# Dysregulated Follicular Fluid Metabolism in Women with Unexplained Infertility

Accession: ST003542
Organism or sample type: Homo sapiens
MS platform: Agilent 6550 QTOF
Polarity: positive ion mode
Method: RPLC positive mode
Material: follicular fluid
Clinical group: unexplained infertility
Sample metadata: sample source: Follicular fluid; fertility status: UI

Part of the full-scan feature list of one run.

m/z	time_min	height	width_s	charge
527.3895	10.46	7.2e3	23	-
487.4422	10.46	7.2e3	23	-
904.6800	10.46	7.1e3	12	-
469.3571	10.46	7.1e3	15	-
651.5093	10.46	6.5e3	27	-
149.1298	10.46	6.4e3	36	-
461.4259	10.46	5.7e3	20	-
535.4636	10.50	1.6e4	14	-
553.4745	10.50	1.2e4	23	-
625.4091	10.50	9.8e3	17	-
584.5149	10.50	9.6e3	12	-
696.5659	10.50	8.8e3	17	-
536.4935	10.50	8.7e3	21	-
572.5090	10.50	7.8e3	14	-
492.4699	10.50	7.6e3	11	-
547.5029	10.50	6.4e3	17	-
695.5014	10.56	1.7e4	20	1
543.4699	10.56	1.6e4	32	-
489.4585	10.56	1.5e4	20	1
545.4830	10.56	1.3e4	23	-
844.6034	10.56	1.3e4	14	1
451.4913	10.56	1.2e4	18	-
698.5782	10.56	1.2e4	11	-
585.4260	10.56	1.1e4	14	-
555.5064	10.56	1.1e4	17	-
722.5410	10.56	1.1e4	17	-
584.4133	10.56	1.1e4	14	-
686.4548	10.56	1.0e4	17	-
518.4747	10.56	1.0e4	15	-
517.4198	10.56	9.0e3	28	-
283.2588	10.56	8.2e3	27	-
527.4744	10.56	7.9e3	21	-
586.4251	10.56	7.2e3	45	-
627.5619	10.56	6.7e3	14	-
669.4843	10.56	6.7e3	17	-
588.4338	10.56	5.8e3	26	-
992.7309	10.56	5.7e3	14	-
659.5046	10.56	5.0e3	20	-
700.5578	10.60	1.6e4	11	-
427.3858	10.60	1.2e4	11	-
